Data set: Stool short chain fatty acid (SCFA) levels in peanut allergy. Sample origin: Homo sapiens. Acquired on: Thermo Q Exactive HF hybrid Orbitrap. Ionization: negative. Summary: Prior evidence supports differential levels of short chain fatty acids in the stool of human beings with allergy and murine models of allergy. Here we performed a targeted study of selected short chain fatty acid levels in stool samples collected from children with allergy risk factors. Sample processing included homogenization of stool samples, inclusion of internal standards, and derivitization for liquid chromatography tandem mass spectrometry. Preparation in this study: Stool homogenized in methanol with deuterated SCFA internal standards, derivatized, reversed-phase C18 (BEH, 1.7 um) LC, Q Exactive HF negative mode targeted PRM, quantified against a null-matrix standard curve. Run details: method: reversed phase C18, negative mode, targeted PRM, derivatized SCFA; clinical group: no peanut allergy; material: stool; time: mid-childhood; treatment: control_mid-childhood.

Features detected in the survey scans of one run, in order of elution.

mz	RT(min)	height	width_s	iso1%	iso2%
179.0344	7.17	5.5e3	13	-	-
409.0772	7.18	2.3e4	3	-	-
377.0664	7.18	2.9e4	3	20	38
180.0409	7.18	2.6e4	3	-	-
165.8937	7.18	1.4e4	62	-	-
404.0854	7.18	7.5e3	3	-	-
342.0868	7.18	5.5e3	2	-	-
190.9931	7.18	5.5e3	6	-	-
245.9889	7.19	6.4e3	22	-	-
297.0369	7.19	6.2e3	3	-	-
164.0346	7.19	5.5e3	23	-	-
387.0953	7.19	2.4e4	3	21	-
254.9171	7.19	7.6e3	63	-	-
384.9948	7.20	5.5e3	5	-	-
410.0807	7.20	5.5e3	1	-	-
292.9092	7.20	7.6e3	61	-	-
225.0618	7.20	5.7e3	5	-	-
235.8618	7.21	1.8e4	8	-	-
174.9142	7.21	9.3e3	8	-	-
207.8777	7.21	8.6e3	8	-	-
378.2153	7.21	7.0e3	2	-	-
298.1572	7.21	6.5e3	2	-	-
202.9181	7.22	5.9e3	9	-	-
222.9998	7.22	5.7e3	3	-	-
317.0895	7.22	1.3e4	3	-	-
307.8565	7.22	6.4e3	4	-	-
170.9857	7.22	5.8e3	28	-	-
229.9372	7.22	5.6e3	7	-	-
256.8465	7.22	5.4e3	18	-	-
396.1798	7.23	7.6e3	9	-	-
243.0095	7.23	8.8e3	23	-	-
209.1854	7.25	1.2e4	3	-	-
293.1260	7.25	2.1e4	3	-	-
296.1447	7.25	1.6e4	2	-	-
218.9885	7.25	1.4e4	50	-	-
322.8872	7.25	8.1e3	63	-	-
190.9932	7.25	7.7e3	4	-	-
257.9192	7.25	6.0e3	22	-	-
321.9120	7.25	5.4e3	7	-	-
436.8777	7.26	6.0e3	11	-	-
265.8512	7.26	3.0e4	64	-	-
311.1692	7.26	5.4e3	6	-	-
267.8483	7.27	2.2e4	65	-	-
372.9027	7.27	5.6e3	26	-	-
256.9553	7.27	5.5e3	18	-	-
326.9890	7.27	5.9e3	6	-	-
327.8597	7.27	5.6e3	5	-	-
318.8752	7.27	5.6e3	8	-	-
174.9968	7.28	9.2e3	50	-	-
211.8306	7.28	6.7e3	19	-	-
194.8553	7.28	5.9e3	9	-	-
478.9888	7.28	6.0e3	3	-	-
266.9901	7.28	6.0e3	3	-	-
182.0645	7.29	1.6e4	3	-	-
214.1446	7.29	8.2e3	9	-	-
230.9089	7.29	6.3e3	20	-	-
267.0760	7.29	2.3e4	4	-	-
230.8999	7.29	6.5e3	21	-	-
287.0888	7.29	5.9e3	30	-	-
221.0241	7.29	5.7e3	4	-	-
334.0662	7.30	2.2e4	4	-	-
411.0014	7.30	7.3e3	2	-	-
363.9780	7.30	7.2e3	2	-	-
380.0718	7.30	6.9e3	2	-	-
179.0456	7.30	2.2e4	3	-	-
325.8625	7.30	1.4e4	64	-	-
166.9072	7.30	1.3e4	65	-	-
384.0147	7.30	9.5e3	4	-	-
366.9644	7.30	8.6e3	3	-	-
311.8338	7.30	8.6e3	64	-	-
370.8869	7.30	6.4e3	39	-	-
192.9889	7.31	2.5e4	77	-	-
312.0842	7.31	1.1e4	3	-	-
180.8122	7.31	7.1e3	6	-	-
156.9150	7.31	5.9e3	2	-	-
231.0087	7.31	5.5e3	10	-	-
230.7663	7.31	2.7e4	6	-	-
236.7589	7.31	9.8e3	6	-	-
362.9414	7.31	7.9e3	63	-	-
285.0170	7.31	6.6e3	14	-	-
235.0491	7.31	5.9e3	3	-	-
294.1100	7.31	1.6e4	3	-	-
350.8588	7.31	9.0e3	63	-	-
390.9439	7.31	8.5e3	3	-	-
185.0062	7.31	7.3e3	20	-	-
233.0043	7.31	6.6e3	10	-	-
159.8861	7.31	5.5e3	4	-	-
298.0181	7.32	1.6e4	2	-	-
323.0403	7.32	1.2e4	3	-	-
266.9901	7.32	6.9e3	13	-	-
246.0285	7.32	6.1e3	2	-	-
203.1477	7.33	2.4e4	3	-	-
153.8678	7.34	1.0e4	53	-	-
190.9931	7.34	6.8e3	5	-	-
288.9368	7.34	6.7e3	62	-	-
263.0152	7.34	6.2e3	12	-	-
305.9181	7.35	7.0e3	33	-	-
287.9130	7.35	5.9e3	12	-	-
273.9237	7.35	5.8e3	2	-	-
259.8164	7.35	1.5e4	64	-	-
362.1728	7.35	1.4e4	3	-	-
233.0042	7.36	7.3e3	4	-	-
375.1065	7.36	7.0e3	2	-	-
177.0398	7.36	6.8e3	59	-	-
251.8223	7.36	5.7e3	39	-	-
170.9868	7.36	1.1e4	15	-	-
362.8761	7.36	1.1e4	65	-	-
177.8442	7.37	6.1e3	3	-	-
364.1325	7.37	1.8e4	4	-	-
393.0355	7.37	1.5e4	4	-	-
297.1419	7.37	8.2e3	4	-	-
207.8773	7.37	7.5e3	13	-	-
235.9929	7.37	6.0e3	2	-	-
376.1632	7.37	5.8e3	2	-	-
235.8613	7.38	1.8e4	13	-	-
279.0738	7.38	1.0e4	2	-	-
174.9141	7.38	8.6e3	13	-	-
174.9982	7.38	7.9e3	6	-	-
297.0370	7.38	6.1e3	3	-	-
414.0809	7.38	7.4e3	2	-	-
152.9961	7.39	8.5e3	52	-	-
155.0117	7.39	7.3e3	27	-	-
384.9947	7.39	6.4e3	11	-	-
242.8747	7.39	6.4e3	12	-	-
213.8729	7.39	5.9e3	11	-	-
233.0681	7.40	1.9e4	3	-	-
227.0111	7.40	8.0e3	62	-	-
196.8944	7.40	6.1e3	25	-	-
221.8423	7.40	6.0e3	49	-	-
340.0224	7.40	1.1e4	3	-	-
218.9632	7.40	6.7e3	51	-	-
233.0043	7.40	6.6e3	3	-	-
254.8923	7.40	5.8e3	3	-	-
429.8602	7.40	6.1e3	12	-	-
293.1260	7.41	3.3e4	3	15	-
299.9193	7.41	1.6e4	66	-	-
199.0972	7.41	7.3e3	32	-	-
202.9934	7.41	5.8e3	10	-	-
255.1241	7.42	9.4e3	3	-	-
222.9835	7.42	6.3e3	6	-	-
411.8553	7.42	5.5e3	3	-	-
193.0502	7.42	5.5e3	8	-	-
283.9135	7.43	1.5e4	66	-	-
234.1581	7.43	8.8e3	64	-	-
410.1475	7.43	6.6e3	2	-	-
237.8975	7.43	5.9e3	27	-	-
327.8596	7.43	5.7e3	7	-	-
160.9347	7.43	1.7e4	66	-	-
328.1170	7.44	8.0e3	2	-	-
190.9932	7.44	7.6e3	6	-	-
269.8454	7.44	5.5e3	7	-	-
210.0517	7.44	2.6e4	3	-	-
376.1632	7.44	7.1e3	4	-	-
230.9088	7.44	7.1e3	41	-	-
185.0273	7.44	5.6e3	8	-	-
178.0252	7.45	1.4e4	2	-	-
176.9224	7.45	5.6e3	2	-	-
325.0980	7.45	2.9e4	3	17	-
324.1205	7.45	6.2e3	2	-	-
184.8967	7.45	5.9e3	35	-	-
351.1315	7.46	7.0e3	2	-	-
291.8653	7.46	6.5e3	13	-	-
384.9947	7.46	5.7e3	7	-	-
333.9385	7.47	8.3e3	62	-	-
168.9232	7.47	5.7e3	11	-	-
158.0815	7.47	5.9e3	12	-	-
321.1922	7.47	3.0e4	17	-	-
165.0186	7.48	1.4e4	47	-	-
289.9371	7.48	6.1e3	37	-	-
321.9119	7.48	6.4e3	12	-	-
231.0086	7.49	5.4e3	13	-	-
313.0121	7.49	5.5e3	3	-	-
190.9932	7.50	8.0e3	3	-	-
301.0581	7.50	5.5e3	1	-	-
311.0164	7.50	5.5e3	3	-	-
286.0837	7.52	1.4e4	3	-	-
190.9930	7.52	7.4e3	1	-	-
371.1002	7.52	7.0e3	2	-	-
215.0134	7.52	5.5e3	17	-	-
287.0887	7.52	5.4e3	4	-	-
230.0241	7.53	6.6e3	2	-	-
445.1231	7.54	1.1e4	2	-	-
170.9868	7.54	1.1e4	7	-	-
333.8986	7.54	8.3e3	50	-	-
372.9022	7.54	6.8e3	5	-	-
214.0484	7.54	6.4e3	27	-	-
265.0308	7.54	6.4e3	27	-	-
350.1475	7.54	5.9e3	1	-	-
282.1099	7.55	8.7e3	2	-	-
305.0069	7.55	6.0e3	10	-	-
222.9835	7.55	5.7e3	2	-	-
208.0360	7.55	1.7e4	3	-	-
345.0383	7.55	6.6e3	19	-	-
174.9152	7.55	6.0e3	7	-	-
297.0370	7.55	5.7e3	7	-	-
262.9762	7.56	1.7e4	23	-	-
439.1014	7.56	6.3e3	2	-	-
376.1679	7.56	1.3e4	3	-	-
324.8591	7.56	8.4e3	63	-	-
252.9942	7.56	5.8e3	18	-	-
241.8921	7.57	2.5e4	64	-	-
352.8725	7.59	6.5e3	31	-	-
168.8356	7.59	1.3e4	63	-	-
326.9888	7.59	5.9e3	9	-	-
371.1365	7.59	6.2e3	2	-	-
488.8293	7.60	6.1e3	20	-	-
273.9237	7.60	5.8e3	4	-	-
403.8788	7.61	1.0e4	25	-	-
190.9932	7.61	9.4e3	13	-	-
240.0448	7.61	1.1e4	4	-	-
213.8729	7.62	6.6e3	12	-	-
153.0160	7.62	5.8e3	7	-	-
301.0318	7.62	5.4e3	19	-	-
318.8752	7.63	5.8e3	21	-	-
193.9263	7.63	8.5e3	64	-	-
201.9320	7.63	8.4e3	65	-	-
330.8996	7.64	8.0e3	61	-	-
327.8596	7.64	6.4e3	12	-	-
424.8187	7.64	6.3e3	19	-	-
431.0165	7.64	5.7e3	8	-	-
222.8991	7.65	6.2e3	30	-	-
235.8623	7.66	1.8e4	14	-	-
236.9791	7.66	8.3e3	35	-	-
174.9143	7.66	8.2e3	8	-	-
184.8949	7.66	8.0e3	43	-	-
207.8782	7.66	7.7e3	13	-	-
256.8465	7.66	5.8e3	17	-	-
180.8121	7.66	5.5e3	3	-	-
170.9868	7.66	1.1e4	12	-	-
429.8601	7.66	5.8e3	7	-	-
363.1316	7.67	6.1e3	3	-	-
164.9282	7.67	7.6e3	4	-	-
193.0502	7.67	5.5e3	7	-	-
364.1884	7.68	1.3e4	3	-	-
225.0154	7.68	5.7e3	9	-	-
185.0273	7.68	5.5e3	15	-	-
226.8976	7.68	5.5e3	14	-	-
170.8326	7.68	2.0e4	63	-	-
165.0185	7.68	1.3e4	6	-	-
378.1676	7.69	8.3e3	3	-	-
179.0708	7.69	5.6e3	3	-	-
173.8285	7.69	2.5e4	62	-	-
171.1020	7.69	2.2e4	27	-	-
329.0069	7.69	5.9e3	12	-	-
189.1127	7.70	2.0e4	27	-	-
155.8648	7.71	5.5e3	17	-	-
229.9371	7.71	5.5e3	2	-	-
222.9109	7.71	7.4e3	64	-	-
241.0388	7.72	2.8e4	3	-	-
253.0307	7.72	7.3e3	32	-	-
230.8999	7.72	5.7e3	24	-	-
436.8776	7.72	5.6e3	23	-	-
223.0282	7.72	1.9e4	3	-	-
376.1630	7.72	1.2e4	3	-	-
288.0442	7.72	6.6e3	2	-	-
314.8511	7.72	5.9e3	12	-	-
229.9975	7.72	5.8e3	2	-	-
361.1873	7.73	9.0e3	3	-	-
194.9054	7.73	7.9e3	63	-	-
305.9181	7.73	6.1e3	17	-	-
289.0416	7.73	5.7e3	2	-	-
184.9179	7.73	5.6e3	11	-	-
315.1816	7.73	1.1e4	2	-	-
211.8305	7.73	6.6e3	22	-	-
283.0687	7.73	6.3e3	3	-	-
202.9181	7.73	6.0e3	14	-	-
256.0496	7.74	7.2e3	3	-	-
313.0121	7.74	7.2e3	21	-	-
237.8975	7.74	5.5e3	15	-	-
277.9953	7.75	7.3e3	35	-	-
181.0112	7.75	6.0e3	17	-	-
165.0185	7.76	1.2e4	2	-	-
268.9857	7.78	1.7e4	24	-	-
225.0155	7.78	6.1e3	9	-	-
407.1215	7.79	1.3e4	3	-	-
199.0972	7.79	7.1e3	12	-	-
235.8625	7.80	1.7e4	5	-	-
347.0671	7.80	1.2e4	3	-	-
174.9149	7.80	8.5e3	5	-	-
207.8780	7.80	7.1e3	13	-	-
213.8729	7.80	5.6e3	3	-	-
320.0480	7.80	1.0e4	3	-	-
380.9623	7.80	7.9e3	3	-	-
352.0590	7.80	7.2e3	3	-	-
365.1780	7.81	1.1e4	3	-	-
338.1593	7.81	1.4e4	3	-	-
429.1726	7.81	6.9e3	3	-	-
339.9088	7.81	6.4e3	11	-	-
179.0708	7.81	5.7e3	6	-	-
212.9106	7.81	5.7e3	12	-	-
397.0220	7.81	9.9e3	3	-	-
311.1691	7.81	9.7e3	30	-	-
185.0814	7.81	5.9e3	12	-	-
253.0963	7.82	1.7e4	3	-	-
164.9282	7.82	8.4e3	2	-	-
370.0352	7.82	7.9e3	2	-	-
352.9850	7.82	7.6e3	2	-	-
213.0153	7.82	2.4e4	50	-	-
301.1761	7.82	1.4e4	3	-	-
285.0370	7.82	6.1e3	11	-	-
236.7589	7.82	5.9e3	10	-	-
314.8512	7.82	5.7e3	5	-	-
370.8869	7.82	5.5e3	12	-	-
324.9932	7.83	6.3e3	3	-	-
170.9867	7.84	1.1e4	2	-	-
202.9934	7.84	6.5e3	6	-	-
190.0011	7.84	6.2e3	3	-	-
364.8782	7.84	5.7e3	7	-	-
190.9932	7.84	9.8e3	7	-	-
309.8798	7.84	5.5e3	5	-	-
424.8188	7.85	6.9e3	13	-	-
311.0165	7.85	5.9e3	10	-	-
231.0087	7.85	5.8e3	13	-	-
218.9873	7.85	8.2e3	4	-	-
321.1207	7.85	7.0e3	2	-	-
384.9947	7.85	6.7e3	15	-	-
174.9140	7.86	8.0e3	9	-	-
305.9181	7.86	5.8e3	3	-	-
207.0083	7.86	5.6e3	4	-	-
314.8744	7.86	5.7e3	7	-	-
329.0070	7.86	5.5e3	11	-	-
286.0796	7.87	1.9e4	3	-	-
305.1259	7.87	1.5e4	3	-	-
293.1259	7.87	6.7e3	2	-	-
259.8562	7.87	5.5e3	6	-	-
193.0089	7.87	2.2e4	63	-	-
313.0986	7.87	2.1e4	3	-	-
273.0634	7.87	2.1e4	3	-	-
316.0709	7.87	1.0e4	3	-	-
343.0899	7.87	8.3e3	3	-	-
242.8747	7.87	7.7e3	8	-	-
257.9192	7.87	6.7e3	21	-	-
185.0273	7.87	5.4e3	2	-	-
294.9821	7.88	1.2e4	18	-	-
172.8296	7.88	1.0e4	62	-	-
209.9186	7.88	8.2e3	63	-	-
195.0246	7.88	5.7e3	9	-	-
296.8906	7.88	1.1e4	32	-	-
254.8922	7.88	5.5e3	12	-	-
185.0026	7.88	6.6e3	6	-	-
283.0610	7.89	8.2e3	3	-	-
235.0035	7.89	6.8e3	8	-	-
221.8423	7.89	5.5e3	7	-	-
218.9884	7.89	1.1e4	3	-	-
310.0797	7.90	8.9e3	2	-	-
322.9980	7.90	7.7e3	3	-	-
382.1454	7.90	5.8e3	3	-	-
168.9803	7.90	7.4e3	6	-	-
291.8840	7.90	5.7e3	6	-	-
338.0094	7.91	6.8e3	2	-	-
196.8944	7.92	5.8e3	9	-	-
295.8820	7.92	5.6e3	4	-	-
384.9947	7.92	5.5e3	1	-	-
201.0149	7.92	1.1e4	4	-	-
182.9768	7.92	6.5e3	56	-	-
185.0275	7.92	6.2e3	3	-	-
332.0893	7.92	9.6e3	3	-	-
164.9282	7.92	8.1e3	2	-	-
315.0076	7.92	6.3e3	7	-	-
345.0383	7.92	5.7e3	6	-	-
175.9927	7.93	2.4e4	3	-	-
165.0186	7.93	1.4e4	15	-	-
206.0068	7.93	1.2e4	3	-	-
218.9880	7.93	1.0e4	1	-	-
328.9480	7.93	9.8e3	3	-	-
226.8977	7.93	5.5e3	2	-	-
286.0836	7.93	2.2e4	3	-	-
223.0915	7.93	1.8e4	3	-	-
308.8904	7.93	1.6e4	3	-	-
252.0126	7.93	1.1e4	3	-	-
266.9480	7.93	1.1e4	3	-	-
310.8874	7.93	1.0e4	4	-	-
183.0069	7.93	6.1e3	8	-	-
298.8615	7.93	5.7e3	2	-	-
314.8743	7.93	5.7e3	5	-	-
190.9931	7.94	1.0e4	5	-	-
160.9820	7.94	5.7e3	13	-	-
220.0726	7.95	2.5e4	3	-	-
256.8465	7.95	6.1e3	5	-	-
190.9928	7.95	8.7e3	2	-	-
157.0498	7.96	6.5e3	4	-	-
300.9919	7.96	6.1e3	6	-	-
222.9998	7.97	8.2e3	36	-	-
333.8985	7.97	7.2e3	12	-	-
185.0813	7.97	6.8e3	2	-	-
214.0483	7.97	5.8e3	2	-	-
297.1532	7.98	1.2e4	24	-	-
417.0010	7.98	7.0e3	21	-	-
181.0112	7.98	6.2e3	4	-	-
391.0019	7.98	5.7e3	6	-	-
221.8424	7.98	5.5e3	4	-	-
218.9884	7.98	1.1e4	3	-	-
207.0247	7.98	7.3e3	7	-	-
228.9905	7.98	5.9e3	12	-	-
187.0183	7.99	1.3e4	25	-	-
323.0790	7.99	8.7e3	2	-	-
329.9554	7.99	8.3e3	4	-	-
161.9129	7.99	7.2e3	64	-	-
235.8622	8.00	1.8e4	5	-	-
444.1279	8.00	1.6e4	2	-	-
